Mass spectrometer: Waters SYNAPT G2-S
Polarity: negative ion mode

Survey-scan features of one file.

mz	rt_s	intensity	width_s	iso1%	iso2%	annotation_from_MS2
167.071	202	1.8e3	20	-	-
229.107	202	1.8e3	24	-	-
459.149	205	2.6e4	17	-	-
481.130	205	8.7e3	25	-	-
449.201	205	4.2e3	25	25	-
393.064	205	3.0e3	24	-	-
335.152	205	2.6e3	28	-	-
477.176	205	2.3e3	28	-	-
283.118	205	2.2e3	20	-	-
451.121	205	1.9e3	17	-	-
245.049	209	1.6e5	12	-	-	C10H13O5S-
361.149	209	2.2e4	28	14	-
165.092	209	9.7e3	17	-	-
453.175	209	3.5e3	25	-	-
370.095	209	2.8e3	20	-	-
229.144	209	2.3e3	15	-	-
197.082	213	8.8e4	13	-	-	C10H13O4-
219.064	213	4.9e4	17	11	-	C10H12NaO4-
153.092	213	2.3e4	17	-	-
425.181	213	8.6e3	17	20	-
185.082	213	4.1e3	17	-	-
385.185	213	4.0e3	12	28	-
287.051	213	4.0e3	20	-	-
146.061	213	3.1e3	13	-	-
445.181	213	3.0e3	20	-	-
179.071	213	2.2e3	20	-	-
269.150	217	1.4e4	23	-	-
387.201	217	5.6e3	17	-	-
303.108	217	2.1e3	20	-	-
243.124	222	1.6e4	17	-	-
343.140	222	8.9e3	17	-	-
207.064	222	7.6e3	17	-	-
265.106	222	5.5e3	17	-	-
141.092	222	3.7e3	20	-	-
401.143	222	2.1e3	17	16	-
321.155	222	2.1e3	20	-	-
383.132	225	6.9e3	13	-	-
193.035	225	6.2e3	20	-	-
405.175	225	2.4e3	36	-	-
221.028	225	2.0e3	12	-	-
459.149	230	3.5e4	15	19	5
481.131	230	1.3e4	28	25	-
445.205	230	1.1e4	20	22	-
447.222	230	5.5e3	20	22	-
335.134	230	4.1e3	25	-	-
283.118	230	3.4e3	15	-	-
222.974	230	3.0e3	12	-	-
239.129	230	2.1e3	20	-	-
513.193	230	1.8e3	23	-	-
399.165	233	9.7e3	20	17	-
449.202	233	4.4e3	17	21	-
263.090	233	3.3e3	17	-	-
245.139	233	3.0e3	28	-	-
289.165	233	2.5e3	23	-	-
229.144	233	2.3e3	17	-	-
197.118	233	2.0e3	36	-	-
377.144	233	1.8e3	33	-	-
359.133	237	2.7e4	15	18	-
183.102	237	1.6e4	15	-	-
425.144	237	1.4e4	15	-	-
427.121	237	9.2e3	20	23	-
201.022	237	5.5e3	15	-	-
457.133	237	3.2e3	28	27	-
495.109	237	2.6e3	15	-	-
473.129	237	2.3e3	20	-	-
227.129	237	1.9e3	20	-	-
217.017	242	1.6e4	13	-	-
447.092	245	3.4e4	16	-	-
401.180	245	1.2e4	16	21	-
383.170	245	9.7e3	16	-	-
287.149	245	3.1e3	16	-	-
451.157	245	2.7e3	25	-	-
343.084	245	1.9e3	16	-	-
265.107	250	1.3e4	21	-	-	C14H17O5-
325.092	250	5.2e3	25	-	-
213.055	250	4.9e3	13	-	-
355.138	250	2.5e3	28	-	-
347.074	250	2.4e3	16	-	-
375.164	250	2.4e3	20	23	-
187.097	253	6.7e4	16	8	-
209.079	253	3.4e4	16	-	-	C9H14NaO4-
125.097	253	1.2e4	16	-	-
396.111	253	7.4e3	20	-	-
447.185	253	5.9e3	16	-	-
277.067	253	5.6e3	16	-	-
532.147	253	4.2e3	16	29	11
425.216	253	3.6e3	23	-	-
241.108	253	2.7e3	20	24	-
539.248	253	2.5e3	36	30	-
271.050	253	2.2e3	13	-	-
469.168	253	2.2e3	33	-	-
333.155	253	2.0e3	40	-	-
311.113	253	1.9e3	20	-	-
485.165	258	3.0e4	32	-	-
259.028	258	2.5e4	12	-	-	C10H11O6S-
507.147	258	7.7e3	20	-	-
219.064	258	7.3e3	15	-	-
427.196	258	6.6e3	15	-	-
425.144	258	3.8e3	15	-	-
433.206	258	3.6e3	12	-	-
